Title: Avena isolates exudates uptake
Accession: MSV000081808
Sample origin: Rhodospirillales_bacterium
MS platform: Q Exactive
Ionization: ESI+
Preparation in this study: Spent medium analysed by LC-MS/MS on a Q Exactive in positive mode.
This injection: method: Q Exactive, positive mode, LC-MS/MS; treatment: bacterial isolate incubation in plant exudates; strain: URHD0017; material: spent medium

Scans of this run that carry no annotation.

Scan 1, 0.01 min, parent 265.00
241.9880; 100.0
223.9774; 34.3
256.0036; 28.0

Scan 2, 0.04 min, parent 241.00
241.0039; 100.0
213.9928; 32.4
232.0036; 29.2
223.9774; 17.4
193.1900; 4.7
53.0030; 3.7

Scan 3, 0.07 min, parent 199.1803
74.0974; 100.0
100.0765; 29.2
199.1817; 24.0
69.0708; 15.3
111.1174; 14.6
83.0866; 4.0

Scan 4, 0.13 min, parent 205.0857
149.0237; 100.0
57.0709; 22.0
116.0535; 19.3
94.3907; 4.0
100.7944; 3.4

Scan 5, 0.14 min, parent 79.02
79.0221; 100.0
63.9988; 74.3
61.0117; 23.5
62.0194; 4.4

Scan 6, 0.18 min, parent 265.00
241.9880; 100.0
223.9771; 36.9
256.0037; 24.1

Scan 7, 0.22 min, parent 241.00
213.9927; 100.0
232.0032; 84.1
223.9770; 68.9
217.1668; 18.5
208.2391; 17.9
70.0779; 16.0
75.0002; 13.9

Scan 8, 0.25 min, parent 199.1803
74.0974; 100.0
199.1818; 27.4
100.0764; 26.9
111.1174; 15.6
69.0709; 15.2
72.0455; 3.6

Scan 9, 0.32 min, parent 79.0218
79.0221; 100.0
63.9988; 67.8
61.0117; 21.6
62.0194; 3.0

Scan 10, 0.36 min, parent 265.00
241.9879; 100.0
223.9774; 34.3
256.0036; 24.8

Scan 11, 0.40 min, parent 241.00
232.0033; 100.0
213.9933; 96.8
223.9776; 33.4

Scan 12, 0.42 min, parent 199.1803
74.0974; 100.0
100.0764; 34.2
199.1812; 21.5
111.1175; 16.0
69.0709; 14.3
83.0866; 3.0

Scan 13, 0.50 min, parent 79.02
79.0221; 100.0
63.9988; 76.1
61.0117; 27.8
62.0195; 3.1

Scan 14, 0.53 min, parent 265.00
241.9881; 100.0
223.9775; 38.5
256.0035; 24.6

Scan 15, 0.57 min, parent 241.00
241.0038; 100.0
213.9939; 25.5
232.0034; 17.1
223.9768; 13.2
73.0295; 3.1

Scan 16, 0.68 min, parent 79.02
79.0221; 100.0
63.9988; 81.0
61.0117; 24.0
62.0196; 4.4

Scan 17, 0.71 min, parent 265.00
241.9881; 100.0
223.9772; 36.4
256.0039; 27.3

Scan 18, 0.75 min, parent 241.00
241.0040; 100.0
213.9924; 29.0
232.0033; 18.6
223.9780; 12.8
90.8818; 3.2
61.0916; 2.8

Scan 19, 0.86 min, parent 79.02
79.0221; 100.0
63.9988; 68.4
61.0118; 19.4

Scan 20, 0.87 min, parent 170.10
89.0718; 100.0
170.0968; 52.6
72.0454; 48.3
83.0866; 7.9
150.1219; 4.1

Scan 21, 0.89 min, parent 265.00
241.9880; 100.0
265.0040; 80.0
223.9774; 35.7
256.0038; 25.3

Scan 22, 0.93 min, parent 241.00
241.0040; 100.0
213.9931; 31.1
232.0036; 19.4
223.9773; 17.9
113.8439; 3.9
94.1109; 3.6
190.9163; 3.5
55.9665; 3.1

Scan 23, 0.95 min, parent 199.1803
74.0974; 100.0
100.0764; 28.2
199.1814; 23.4
111.1176; 13.4
69.0708; 10.1

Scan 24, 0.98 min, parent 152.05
152.0479; 100.0
58.0662; 39.3
59.0740; 31.7
89.0606; 13.1

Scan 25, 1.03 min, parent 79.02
79.0221; 100.0
63.9988; 79.2
61.0117; 24.7
62.0195; 7.7

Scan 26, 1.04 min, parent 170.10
89.0718; 100.0
72.0454; 66.1
170.0967; 56.2
83.0865; 7.0
73.0999; 3.6

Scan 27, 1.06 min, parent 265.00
241.9879; 100.0
265.0040; 70.2
223.9774; 30.1
256.0033; 26.3

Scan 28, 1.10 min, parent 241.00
241.0040; 100.0
213.9926; 26.1
223.9776; 17.8
232.0038; 16.1
181.1977; 4.0
130.0297; 3.2
73.1066; 3.1
85.0859; 3.0

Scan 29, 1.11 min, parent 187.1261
88.0223; 100.0
187.1270; 34.5
83.0863; 14.6

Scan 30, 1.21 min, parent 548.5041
107.0498; 100.0
149.0600; 65.3
167.0705; 17.1
57.0709; 6.5
71.0863; 4.1
210.1869; 3.9
244.1928; 3.5
85.1022; 3.0

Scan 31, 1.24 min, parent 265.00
241.9880; 100.0
223.9781; 29.4
256.0043; 27.9

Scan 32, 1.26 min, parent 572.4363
89.0605; 100.0
133.0863; 59.4
85.1020; 41.7
71.0865; 36.5
57.0709; 25.6
177.1127; 14.1
83.0864; 8.8
73.0657; 7.2
117.0914; 7.0
87.0449; 6.6
141.1640; 5.5
572.4406; 4.7
99.1174; 4.3

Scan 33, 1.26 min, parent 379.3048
89.0605; 100.0
133.0863; 58.5
85.1020; 44.2
71.0865; 42.8
57.0709; 30.2
239.1493; 15.5
177.1125; 8.8
83.0864; 8.3
379.3069; 5.9
99.1175; 4.1
151.0968; 3.9
73.0658; 3.0

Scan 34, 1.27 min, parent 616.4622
89.0605; 100.0
133.0863; 55.2
85.1020; 41.0
71.0865; 36.8
57.0709; 26.1
177.1126; 12.8
83.0863; 9.5
87.0449; 9.0
117.0914; 8.5
73.0657; 8.3
99.1175; 4.4
141.1642; 4.0
616.4651; 4.0

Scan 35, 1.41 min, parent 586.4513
89.0605; 100.0
133.0863; 62.6
85.1020; 45.8
71.0865; 40.0
57.0709; 38.3
103.0396; 26.5
199.1699; 19.0
177.1126; 13.4
87.0447; 10.1
83.0863; 9.2
73.0657; 8.5
99.1175; 8.1
97.1020; 7.6
117.0914; 6.9

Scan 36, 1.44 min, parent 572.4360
89.0605; 100.0
133.0863; 63.3
85.1020; 43.8
71.0865; 35.7
57.0709; 25.5
177.1123; 13.4
83.0863; 10.7
73.0657; 8.3
117.0915; 8.1
572.4373; 5.9
99.1173; 5.1
141.1638; 4.7
87.0449; 4.4

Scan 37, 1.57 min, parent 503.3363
89.0605; 100.0
133.0864; 57.3
191.1434; 21.1
119.0859; 18.5
107.0862; 14.6
87.0448; 13.9
203.1443; 13.6
177.1120; 12.7
95.0864; 12.5
159.1171; 11.9
121.1017; 11.5
219.1748; 11.5
145.1017; 9.7
147.1173; 9.5

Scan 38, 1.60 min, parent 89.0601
89.0605; 100.0
70.0661; 69.1
72.0452; 41.7
71.0695; 5.9

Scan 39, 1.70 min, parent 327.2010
89.0605; 100.0
133.0864; 66.1
98.9849; 20.4
177.1125; 8.7
174.9928; 5.6
327.2022; 5.6

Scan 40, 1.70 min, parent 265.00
241.9878; 100.0
223.9773; 42.3
256.0036; 22.2
89.0605; 5.4
129.0556; 4.3
240.1262; 3.9

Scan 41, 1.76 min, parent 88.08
88.0765; 100.0
70.0661; 26.1
72.0454; 15.2

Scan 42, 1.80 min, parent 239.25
89.0605; 100.0
133.0864; 43.5
239.2488; 40.6
90.0637; 3.5

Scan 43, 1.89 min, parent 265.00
241.9881; 100.0
223.9773; 36.6
256.0030; 31.9
89.0609; 3.5

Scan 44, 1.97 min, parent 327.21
89.0605; 100.0
133.0863; 74.6
98.9849; 20.3
177.1127; 14.1
174.9930; 6.0

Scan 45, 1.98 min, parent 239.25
89.0605; 100.0
133.0863; 42.5
239.2487; 30.4
177.1122; 3.2
90.0638; 3.2

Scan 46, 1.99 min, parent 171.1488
89.0718; 100.0
171.1497; 97.3
72.0453; 62.2
83.0864; 18.2
114.0920; 15.1
154.1228; 10.3
55.0554; 5.5
69.0707; 3.9
125.0961; 3.3

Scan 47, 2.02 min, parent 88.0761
88.0765; 100.0
70.0661; 31.0
72.0454; 10.0

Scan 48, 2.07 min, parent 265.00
241.9879; 100.0
223.9775; 37.2
256.0039; 29.4

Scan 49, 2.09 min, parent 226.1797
226.1809; 100.0
180.1749; 57.1
81.0707; 40.0
163.1481; 34.8
95.0863; 34.1
83.0863; 30.3
107.0861; 23.4
198.1864; 21.3
97.1020; 17.9
121.1017; 17.4
67.0552; 15.2
69.0710; 13.4
181.1584; 8.9
97.0654; 8.6

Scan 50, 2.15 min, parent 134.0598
134.0605; 100.0
106.0659; 38.9
91.0550; 23.8
79.0552; 12.5
116.0501; 11.6
89.0605; 7.2
105.0705; 5.5
124.0525; 2.2
93.0708; 2.1
107.0863; 1.9
109.0652; 1.9
105.0337; 1.6
53.0395; 1.4

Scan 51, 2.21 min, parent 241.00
241.0038; 100.0
213.9932; 27.1
232.0032; 22.3
223.9776; 20.1
89.0607; 5.8
223.1462; 5.2
190.1854; 4.6

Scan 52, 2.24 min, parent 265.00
241.9880; 100.0
223.9775; 39.0
256.0036; 26.1
87.0449; 7.3

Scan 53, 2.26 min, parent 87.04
70.0661; 100.0
69.0345; 3.7

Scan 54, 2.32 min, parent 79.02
79.0221; 100.0
63.9987; 79.5
61.0117; 25.2
62.0196; 5.8
62.9909; 2.8

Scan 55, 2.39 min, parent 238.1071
238.1078; 100.0
121.0652; 31.4
72.0454; 27.6
89.0606; 23.3
60.0454; 10.5
88.0401; 10.0
136.0758; 5.3
175.0757; 4.9
133.0863; 4.1
192.1022; 3.3
90.0555; 2.9
164.8704; 2.4
91.0553; 2.3
100.8676; 2.2

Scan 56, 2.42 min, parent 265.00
241.9879; 100.0
265.0039; 79.8
223.9771; 34.8
256.0038; 25.7

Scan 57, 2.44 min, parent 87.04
70.0661; 100.0

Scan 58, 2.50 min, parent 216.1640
127.1172; 100.0
128.1205; 14.1
216.1649; 14.0
130.1167; 5.3
199.0455; 3.4
198.1539; 3.0

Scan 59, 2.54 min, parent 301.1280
119.0497; 100.0
69.0344; 17.9
129.0550; 14.1
111.0448; 7.9
147.0655; 7.8
165.0763; 6.4
83.0500; 5.5
85.0291; 3.5
120.0531; 3.4
137.0600; 3.3
87.0447; 3.2

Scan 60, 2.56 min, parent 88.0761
88.0764; 100.0
70.0661; 29.3
72.0453; 25.3

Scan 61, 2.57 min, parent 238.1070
238.1077; 100.0
72.0452; 24.3
121.0652; 18.0
60.0453; 11.7
89.0605; 9.8
88.0401; 7.6
136.0760; 4.5
192.1023; 3.2
175.0766; 2.8
174.0923; 2.8
149.0598; 2.8
133.0864; 2.4
103.0394; 2.2
220.0978; 2.1

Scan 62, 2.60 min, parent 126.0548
108.0450; 100.0
126.0554; 81.0
95.0611; 11.2
109.0484; 4.5

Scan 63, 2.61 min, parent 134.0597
134.0604; 100.0
106.0658; 41.9
91.0548; 20.5
79.0548; 16.3
116.0500; 13.1
88.0765; 8.0
105.0702; 4.3
116.0714; 3.7
104.0499; 3.0
88.0225; 2.7
106.0868; 2.6
70.0661; 2.5
53.0397; 2.2
89.9991; 2.1

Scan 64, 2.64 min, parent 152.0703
134.0605; 100.0
120.0448; 22.5
133.0526; 20.5
105.0583; 12.6
104.0501; 12.5
152.0703; 11.0
80.0502; 6.4
135.0641; 6.3
59.0740; 4.5
58.0661; 4.3
106.0659; 3.9
121.0483; 3.4

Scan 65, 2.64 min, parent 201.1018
201.1027; 100.0
137.0713; 29.7
184.1005; 14.4
118.0658; 9.8
130.0655; 7.7
95.0612; 4.1
69.0456; 3.0
173.0714; 3.0
102.0917; 2.9
74.0973; 2.7
116.0500; 2.6
174.0918; 2.0
83.9282; 1.8
124.0131; 1.8

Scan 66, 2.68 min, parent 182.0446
182.0473; 100.0
164.0346; 36.9
154.0503; 24.3
108.0449; 19.3
136.0399; 15.6
110.0608; 14.3
100.0513; 8.6
95.0499; 8.5
95.0134; 4.3
67.0551; 3.5
80.0504; 2.7
83.0502; 2.4
64.0411; 1.9

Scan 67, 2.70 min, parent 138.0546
138.0554; 100.0
110.0607; 64.9
111.0445; 44.8
120.0450; 22.1
82.0659; 14.1
121.0290; 14.0
96.0452; 7.5
83.0611; 6.7
65.0395; 6.5
67.0551; 6.0
69.0342; 5.5
93.0342; 5.0
81.0706; 4.3
93.0709; 4.2

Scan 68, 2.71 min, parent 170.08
152.0709; 100.0
170.0816; 33.9
89.0717; 27.8
72.0453; 14.9
134.0602; 11.7

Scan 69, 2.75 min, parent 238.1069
72.0453; 100.0
238.1070; 27.6
107.0498; 11.1
102.0557; 9.3
149.0600; 7.2
74.0610; 6.3
60.0455; 4.0
121.0656; 3.1

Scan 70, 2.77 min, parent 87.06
87.0561; 100.0
70.0661; 22.5
59.0614; 2.1

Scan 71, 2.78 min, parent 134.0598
134.0604; 100.0
106.0658; 39.9
91.0550; 22.4
116.0500; 13.7
79.0551; 12.2
104.0501; 5.0
78.0472; 2.1
53.0396; 2.1
105.0579; 2.1
109.0655; 2.0
107.0691; 1.7
107.0498; 1.6

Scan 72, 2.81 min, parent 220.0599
220.0611; 100.0
192.0662; 53.2
173.0416; 6.1
167.1255; 5.9
70.0780; 5.8

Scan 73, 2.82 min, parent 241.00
241.0038; 100.0
213.9927; 26.0
232.0040; 20.2
99.0811; 7.8
223.9783; 7.2
121.9187; 3.5
194.8174; 3.2

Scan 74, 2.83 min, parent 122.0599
94.0658; 100.0
122.0605; 43.5
95.0498; 22.9
95.0690; 5.0
53.0396; 3.9
67.0552; 3.1

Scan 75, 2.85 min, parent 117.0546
69.0344; 100.0
55.0189; 87.5
71.0500; 41.0
59.0502; 22.3
70.0660; 21.2
88.0764; 16.2
58.0662; 12.7
59.0740; 12.4
53.0396; 12.1
57.0346; 5.8
53.0032; 5.7
72.0819; 5.5
81.0345; 4.8
56.0504; 3.2

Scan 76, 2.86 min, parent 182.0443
182.0453; 100.0
164.0345; 57.4
154.0503; 39.8
136.0398; 28.9
108.0449; 21.9
110.0607; 16.5
95.0135; 11.1
71.0499; 6.5
163.0506; 6.3
80.0506; 3.0
100.0513; 2.9
82.0660; 2.5
92.0500; 2.3
83.0864; 2.0

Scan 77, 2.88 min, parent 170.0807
152.0710; 100.0
170.0816; 29.9
89.0717; 18.3
72.0453; 11.1
134.0602; 9.1
153.0744; 4.4
83.0864; 4.3

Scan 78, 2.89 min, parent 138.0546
138.0553; 100.0
110.0607; 75.8
111.0446; 57.6
82.0659; 19.2
120.0449; 15.1
67.0552; 13.0
80.0503; 7.3
65.0394; 4.6
83.0866; 4.2
83.0614; 4.2
67.0428; 3.8
93.0341; 3.7
97.0291; 3.2
130.1467; 3.0

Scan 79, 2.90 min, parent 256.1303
174.1493; 100.0
156.1388; 11.3
256.1317; 9.7
60.0454; 5.1
210.0230; 4.7
175.1531; 3.1

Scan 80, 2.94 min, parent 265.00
241.9881; 100.0
265.0039; 79.4
223.9774; 37.6
256.0037; 24.6
109.0287; 3.4
127.0392; 3.3

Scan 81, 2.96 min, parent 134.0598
134.0605; 100.0
106.0659; 40.7
91.0551; 23.9
79.0552; 13.8
116.0500; 13.4
104.0505; 4.5
107.0499; 1.4
78.0472; 1.4
74.0611; 1.2

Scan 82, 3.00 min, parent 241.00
241.0040; 100.0
213.9926; 19.7
232.0037; 16.0
223.9773; 6.0
94.0659; 3.1
60.0076; 2.1

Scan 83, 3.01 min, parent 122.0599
94.0659; 100.0
122.0606; 47.5
95.0500; 23.9
81.0707; 5.0
67.0551; 4.3

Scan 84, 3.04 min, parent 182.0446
182.0452; 100.0
164.0346; 65.2
154.0507; 45.9
108.0452; 29.4
136.0395; 25.4
100.0514; 12.0
95.0133; 8.7
110.0610; 7.4
100.1008; 6.2
133.0657; 5.6
75.0261; 5.4
92.0504; 5.3
112.9004; 4.9
52.9227; 3.7

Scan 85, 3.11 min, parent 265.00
241.9881; 100.0
265.0039; 83.4
223.9772; 42.7
256.0041; 29.5

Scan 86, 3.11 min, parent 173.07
155.0641; 100.0
109.0767; 16.0
95.0610; 4.7
114.0556; 4.5
61.0117; 4.4
89.0717; 4.4
84.0452; 3.9
111.0447; 3.8
156.0679; 3.2

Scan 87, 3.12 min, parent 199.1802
74.0974; 100.0
199.1814; 30.8
100.0764; 30.5
111.1174; 14.4
69.0709; 14.0

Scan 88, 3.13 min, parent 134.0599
134.0606; 100.0
106.0660; 33.0
91.0550; 18.8
79.0551; 16.0
74.0610; 7.9
116.0504; 6.4
53.0397; 4.3
105.0707; 3.9
92.0711; 3.2

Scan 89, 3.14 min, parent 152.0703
134.0606; 100.0
120.0450; 17.6
133.0527; 16.9
152.0710; 13.9
59.0740; 11.4
58.0661; 11.4
105.0580; 11.1
104.0502; 8.6
89.0606; 4.6
135.0640; 3.8
106.0661; 3.5

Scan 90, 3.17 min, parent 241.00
213.9935; 100.0
232.0036; 90.5
223.9770; 31.9

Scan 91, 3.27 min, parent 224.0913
224.0920; 100.0
107.0498; 14.7
60.0454; 13.3
72.0453; 6.0
161.0591; 5.5
149.0233; 4.4
122.0601; 3.7
206.0832; 3.7
108.9966; 3.1
94.0956; 2.9
59.0114; 2.8
